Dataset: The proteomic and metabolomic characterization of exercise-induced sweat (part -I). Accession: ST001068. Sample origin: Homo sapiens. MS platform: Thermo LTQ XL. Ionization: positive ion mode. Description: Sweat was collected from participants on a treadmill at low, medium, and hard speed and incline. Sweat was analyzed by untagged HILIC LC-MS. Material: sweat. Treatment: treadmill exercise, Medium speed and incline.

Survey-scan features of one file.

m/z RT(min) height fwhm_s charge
186.863 0.07 1.4e5 1 -
86.096 0.08 1.4e5 2 -
74.060 0.10 1.7e5 5 -
116.070 0.16 1.4e5 8 -
186.877 0.21 1.3e5 1 -
186.875 0.25 1.6e5 2 -
74.060 0.25 1.3e5 8 -
116.070 0.37 1.6e5 3 -
87.091 0.40 1.4e5 6 -
186.864 0.43 1.4e5 2 -
124.087 0.47 1.8e5 7 -
366.319 0.56 4.4e5 2 -
322.295 0.56 3.4e5 2 -
424.328 0.57 2.2e5 1 -
305.268 0.57 1.8e5 1 -
382.279 0.58 7.6e5 1 -
338.253 0.58 7.2e5 1 -
426.305 0.58 4.9e5 2 -
321.226 0.58 2.9e5 1 -
343.208 0.58 2.7e5 1 -
163.133 0.58 2.3e5 3 -
180.159 0.58 1.5e5 2 -
470.331 0.58 5.3e5 2 -
500.377 0.58 3.1e5 2 -
514.356 0.59 5.9e5 2 1
442.336 0.59 3.0e5 2 -
207.159 0.59 1.1e6 2 -
224.186 0.59 5.2e5 2 -
229.141 0.59 3.3e5 1 -
277.103 0.59 2.3e5 1 -
251.185 0.59 3.5e5 2 -
309.227 0.59 1.8e5 1 -
326.253 0.59 1.3e5 1 -
238.120 0.60 1.4e6 2 -
384.295 0.60 1.9e5 1 -
240.145 0.61 2.6e5 2 -
223.117 0.61 1.7e5 1 -
314.217 0.62 1.9e5 2 -
427.266 0.62 5.7e5 1 -
195.087 0.62 2.4e5 1 -
402.269 0.62 2.0e5 1 -
358.242 0.62 1.9e5 1 -
64.016 0.63 3.8e6 2 1
105.042 0.63 7.1e5 2 -
520.332 0.65 2.6e6 1 1
445.287 0.65 8.7e5 1 2
423.274 0.65 6.5e5 1 -
393.209 0.65 6.3e5 1 -
437.235 0.65 4.6e5 1 -
489.314 0.65 4.3e5 1 -
321.130 0.65 3.8e5 1 -
481.259 0.65 3.0e5 1 -
511.328 0.65 2.3e5 1 -
300.202 0.65 1.2e7 1 1
388.254 0.65 8.4e6 1 1
256.175 0.65 8.1e6 2 1
344.228 0.65 8.0e6 1 1
432.280 0.65 6.2e6 1 1
476.305 0.65 4.3e6 1 1
261.131 0.65 3.9e6 1 1
283.175 0.65 3.8e6 1 1
305.157 0.65 1.9e6 1 -
327.201 0.65 8.1e5 1 -
349.182 0.65 5.2e5 1 -
467.300 0.65 4.7e5 1 -
371.227 0.65 2.7e5 1 -
239.149 0.66 8.9e6 2 1
195.123 0.66 7.2e6 3 1
212.149 0.66 2.9e6 3 1
217.104 0.66 1.7e6 2 -
284.207 0.66 1.4e6 4 1
230.248 0.66 7.8e5 1 -
295.165 0.66 2.7e5 1 -
272.258 0.66 1.8e5 1 -
130.159 0.66 1.1e6 1 -
419.347 0.66 3.0e5 1 -
375.321 0.66 2.0e5 1 -
240.180 0.67 8.5e5 3 -
227.176 0.67 2.0e5 1 -
151.096 0.67 1.8e5 2 -
185.128 0.67 1.8e5 6 -
328.232 0.67 4.4e5 4 -
107.966 0.67 2.7e5 3 -
118.086 0.69 1.8e5 7 -
186.867 0.69 1.4e5 2 -
116.070 0.69 1.4e5 4 -
277.103 0.71 1.3e5 1 -
74.060 0.75 1.6e5 5 -
161.032 0.76 3.8e5 4 -
197.103 0.76 2.1e5 4 -
121.039 0.78 2.4e6 4 1
186.872 0.78 1.6e5 2 -
139.050 0.79 2.3e7 4 1
124.086 0.80 1.7e5 5 -
100.112 0.84 3.2e5 25 -
116.070 0.85 1.6e5 9 -
186.873 0.86 1.5e5 2 -
65.019 0.88 3.2e5 5 -
105.042 0.88 2.7e6 5 -
64.015 0.89 1.4e7 5 -
102.066 0.89 3.3e5 5 -
78.066 0.90 6.5e5 4 -
61.039 0.90 1.0e7 5 -
121.072 0.90 7.4e5 3 -
230.248 0.90 2.9e5 3 -
359.326 0.90 2.8e5 7 -
83.021 0.90 1.9e5 4 -
427.159 0.90 1.9e5 4 -
79.989 0.91 1.5e6 6 -
409.153 0.92 1.9e5 8 -
81.988 0.92 1.3e5 5 -
261.130 0.94 1.5e5 6 -
277.105 0.94 1.7e5 1 -
217.104 0.94 3.8e5 3 -
116.070 0.96 1.5e5 11 -
186.873 0.96 1.4e5 2 -
74.060 1.02 1.5e5 7 -
102.127 1.04 2.8e5 5 -
212.149 1.04 1.3e5 2 -
186.878 1.05 1.5e5 2 -
359.326 1.06 4.1e5 3 -
235.119 1.09 1.1e6 5 1
121.039 1.10 1.5e5 2 -
139.050 1.10 3.5e7 4 1
331.296 1.11 2.5e5 1 -
186.875 1.11 1.3e5 2 -
217.104 1.14 1.5e5 3 -
303.264 1.14 4.1e5 2 -
227.125 1.14 3.9e5 2 -
136.048 1.14 2.0e5 3 -
212.149 1.15 1.5e5 3 -
114.066 1.15 1.9e6 4 -
118.086 1.16 3.0e5 5 -
116.070 1.18 1.9e5 6 -
90.055 1.18 2.4e5 4 -
132.138 1.19 1.9e5 2 -
74.096 1.22 1.8e6 8 -
116.070 1.24 1.4e5 4 -
104.107 1.29 9.0e6 3 1
177.043 1.32 4.0e5 3 -
179.040 1.33 3.6e5 2 -
285.047 1.33 2.6e5 3 -
283.049 1.33 1.6e5 2 -
181.037 1.33 1.5e5 2 -
134.117 1.33 3.5e6 2 1
150.112 1.39 6.8e5 5 -
195.122 1.41 2.1e5 14 -
217.105 1.43 2.0e5 6 -
104.107 1.47 6.6e5 4 -
120.102 1.50 4.8e5 5 -
90.091 1.52 1.9e6 15 -
134.117 1.55 3.2e5 3 -
186.872 1.58 1.5e5 3 -
88.075 1.61 2.8e5 79 -
217.105 1.62 1.8e5 3 -
72.081 1.65 1.4e5 9 -
186.874 1.68 1.4e5 1 -
74.060 1.69 1.3e5 17 -
217.104 1.70 2.3e5 3 -
124.087 1.75 1.3e5 2 -
87.091 1.75 1.4e5 4 -
217.104 1.79 1.5e5 3 -
74.096 1.80 1.6e6 83 -
186.856 1.83 1.5e5 1 -
217.104 1.85 2.0e5 2 -
195.122 1.88 1.8e5 17 -
116.070 1.90 1.5e5 16 -
87.092 1.92 1.5e5 7 -
186.865 1.96 1.4e5 1 -
74.060 1.97 1.3e5 8 -
186.876 1.99 1.4e5 1 -
217.104 2.01 2.4e5 1 -
104.107 2.01 2.0e5 2 -
186.871 2.01 1.7e5 1 -
195.123 2.09 1.6e5 16 -
231.170 2.10 4.4e5 7 -
74.060 2.16 1.5e5 8 -
106.086 2.19 1.2e6 10 -
217.104 2.21 2.7e5 1 -
186.882 2.22 1.4e5 1 -
126.022 2.22 2.8e5 6 -
116.070 2.24 1.5e5 6 -
104.107 2.30 2.2e5 2 -
217.104 2.32 2.0e5 4 -
195.122 2.34 1.6e5 17 -
87.091 2.34 1.4e5 9 -
116.070 2.37 1.7e5 5 -
186.877 2.39 1.5e5 2 -
74.060 2.41 1.3e5 8 -
86.096 2.43 1.3e5 3 -
217.104 2.46 1.5e5 6 -
186.868 2.54 1.3e5 1 -
217.104 2.57 1.9e5 5 -
182.160 2.59 1.8e5 9 -
87.092 2.61 1.4e5 3 -
115.086 2.62 4.3e6 12 1
70.065 2.64 1.4e5 14 -
87.092 2.65 1.4e5 3 -
144.102 2.74 2.7e5 7 -
427.162 2.77 1.8e5 3 -
118.086 2.78 1.0e6 8 -
167.089 2.80 4.0e5 8 -
186.871 2.80 1.4e5 1 -
176.113 2.82 9.3e6 10 -
130.050 2.82 2.7e5 3 -
166.086 2.82 4.1e6 9 -
132.102 2.82 8.9e6 18 1
138.116 2.82 5.6e5 16 -
175.110 2.83 7.1e5 8 -
120.080 2.86 2.6e5 8 -
129.104 2.87 5.3e5 9 -
409.152 2.92 1.3e5 2 -
116.070 2.95 1.6e5 36 -
92.110 2.95 1.1e6 18 -
427.159 2.97 2.2e5 12 -
139.119 2.98 1.3e7 18 -
74.060 2.98 1.5e5 2 -
86.096 3.00 9.4e5 18 -
105.042 3.00 5.2e5 19 -
427.160 3.04 1.9e5 3 -
62.060 3.07 1.6e6 11 -
139.050 3.07 2.1e5 7 -
409.149 3.08 1.3e5 2 -
74.060 3.10 1.3e5 10 -
409.151 3.13 1.6e5 4 -
186.872 3.13 1.3e5 2 -
90.055 3.15 1.3e5 7 -
195.123 3.17 1.3e5 3 -
61.039 3.17 1.4e5 33 -
186.865 3.24 1.4e5 1 -
139.050 3.27 1.8e5 12 -
195.122 3.28 1.3e5 1 -
409.150 3.30 1.7e5 5 -
122.081 3.32 1.6e5 6 -
427.158 3.33 1.6e5 5 -
115.086 3.33 1.4e5 5 -
155.069 3.36 2.9e5 7 -
150.058 3.36 5.6e5 8 -
138.048 3.37 3.6e5 8 -
186.873 3.38 1.6e5 2 -
156.072 3.38 5.8e6 9 -
158.068 3.39 3.3e5 6 -
109.063 3.39 2.2e5 7 -
139.050 3.41 1.3e5 3 -
90.055 3.44 1.4e5 3 -
125.938 3.47 1.7e5 10 -
204.122 3.51 1.8e5 1 -
409.149 3.56 1.6e5 3 -
139.050 3.57 1.9e5 2 -
84.911 3.57 1.6e5 13 -
205.097 3.59 2.8e6 9 -
115.086 3.60 1.3e5 2 -
188.070 3.60 6.5e5 8 -
206.101 3.60 3.8e5 8 -
427.160 3.62 2.8e5 6 -
409.151 3.63 1.8e5 4 -
90.055 3.63 1.4e5 2 -
118.086 3.64 7.1e6 9 -
124.100 3.64 5.3e6 9 -
123.096 3.64 1.6e5 7 -
77.091 3.65 5.2e5 8 -
119.089 3.65 4.5e5 8 -
72.081 3.66 7.3e5 9 -
186.873 3.67 1.3e5 3 -
186.866 3.68 1.3e5 1 -
116.070 3.69 1.3e7 8 1
122.084 3.69 1.2e7 8 -
75.075 3.70 2.4e5 9 -
121.081 3.71 3.5e5 8 -
70.065 3.71 3.4e5 8 -
186.885 3.73 1.6e5 2 -
115.086 3.76 1.4e5 3 -
186.865 3.87 1.8e5 2 -
186.851 3.91 1.4e5 1 -
186.869 3.96 1.7e5 3 -
79.989 3.96 3.2e7 26 -
124.922 3.96 2.0e5 19 -
206.886 3.98 9.8e5 16 -
80.986 3.98 1.5e5 15 -
290.847 3.98 7.7e5 13 -
292.845 3.98 2.5e5 13 -
208.883 3.98 2.5e5 10 -
115.086 3.99 2.3e5 9 -
80.993 4.00 7.5e5 24 -
79.982 4.00 1.3e5 3 -
81.988 4.00 2.5e6 24 -
62.060 4.00 3.4e5 2 -
122.924 4.01 1.2e6 18 -
79.997 4.03 1.6e5 2 -
208.885 4.12 1.3e5 1 -
268.020 4.16 2.0e5 6 -
86.096 4.17 1.3e5 6 -
183.084 4.18 1.9e5 5 -
191.105 4.18 1.5e5 5 -
257.992 4.19 2.5e5 4 -
192.108 4.20 2.1e6 8 -
182.081 4.20 1.5e6 8 -
105.042 4.22 1.5e5 5 -
186.882 4.30 1.6e5 3 -
233.078 4.31 2.0e5 4 -
72.081 4.32 1.3e5 10 -
186.862 4.40 1.4e5 3 -
72.081 4.43 1.4e5 4 -
115.086 4.52 1.4e5 4 -
118.086 4.61 1.4e6 10 -
235.165 4.61 2.1e5 2 -
242.925 4.65 2.1e5 12 -
186.876 4.69 1.8e5 1 -
362.926 4.69 2.0e6 9 -
136.982 4.69 2.4e5 8 -
228.955 4.69 1.4e5 2 -
65.019 4.70 1.4e6 13 -
498.900 4.70 4.3e5 7 -
226.951 4.71 8.8e6 11 1
294.938 4.71 2.3e6 10 -
64.016 4.71 6.2e7 14 -
158.964 4.72 7.3e6 12 -
90.976 4.72 4.5e6 11 -
64.009 4.75 1.9e5 2 -
64.023 4.76 2.5e5 5 -
65.013 4.76 2.9e5 9 -
105.042 4.77 1.2e7 13 1
132.003 4.77 1.3e6 10 -
430.913 4.77 8.4e5 9 -
64.021 4.78 4.0e5 7 -
159.967 4.78 1.9e5 11 -
62.060 4.82 4.0e5 17 -
64.021 4.83 2.8e5 2 -
115.086 4.90 4.3e5 21 -
242.925 4.91 1.6e5 3 -
186.862 4.92 1.5e5 2 -
124.100 4.97 1.4e5 5 -
186.863 4.99 1.4e5 1 -
164.029 5.17 1.9e5 11 -
186.880 5.19 1.4e5 2 -
74.060 5.21 1.8e5 27 -
87.091 5.23 1.7e5 7 -
186.874 5.23 1.3e5 2 -
120.065 5.24 4.5e5 16 -
125.076 5.25 1.8e5 10 -
186.873 5.30 1.4e5 3 -
164.030 5.42 1.3e5 1 -
162.112 5.44 4.0e5 4 -
91.058 5.44 1.7e5 4 -
427.159 5.44 2.3e5 5 -
409.151 5.44 1.6e5 5 -
124.087 5.45 1.4e5 1 -
94.062 5.45 1.0e6 4 -
90.055 5.45 5.5e6 4 -
81.988 5.45 2.4e5 6 -
186.866 5.46 1.4e5 2 -
186.874 5.48 1.6e5 4 -
195.122 5.49 1.4e5 3 -
113.107 5.60 1.6e5 10 -
150.014 5.71 2.4e5 3 -
186.870 5.74 1.4e5 4 -
132.076 5.75 6.6e5 3 -
62.060 5.75 1.4e5 6 -
177.024 5.77 1.9e5 4 -
110.056 5.77 2.0e5 2 -
106.049 5.77 2.4e6 4 -
133.060 5.78 1.0e6 3 -
147.076 5.81 2.5e5 3 -
124.087 5.81 1.4e5 1 -
75.100 5.82 1.4e5 3 -
247.140 5.87 2.2e5 4 -
72.081 5.90 1.4e5 2 -
76.039 5.91 1.4e6 3 -
81.988 5.92 2.0e5 6 -
186.897 5.92 1.3e5 1 -
79.043 5.92 1.4e5 2 -
124.087 5.98 1.3e5 3 -
115.086 5.99 1.6e5 13 -
139.119 6.02 1.5e5 3 -
267.108 6.06 2.7e5 3 -
72.081 6.07 1.4e5 12 -
186.881 6.09 1.6e5 3 -
195.122 6.10 1.7e5 24 -
75.100 6.15 1.6e5 15 -
115.086 6.15 1.4e5 3 -
90.091 6.16 1.8e5 23 -
186.891 6.16 1.3e5 2 -
124.087 6.19 1.8e5 8 -
186.878 6.19 1.5e5 1 -
115.086 6.21 1.3e5 1 -
90.091 6.23 1.5e5 18 -
86.096 6.24 1.7e5 6 -
87.091 6.28 2.3e5 7 -
139.119 6.30 1.3e5 7 -
286.151 6.30 2.0e5 2 -
198.085 6.31 4.5e5 3 -
176.103 6.31 1.4e7 2 1
159.076 6.31 2.4e6 2 1
351.199 6.31 2.5e5 2 -
124.087 6.31 1.3e5 3 -
115.086 6.34 1.4e5 4 -
195.122 6.34 1.6e5 4 -
75.100 6.40 1.7e5 8 -
168.077 6.44 3.3e5 2 -
154.074 6.44 3.8e6 2 -
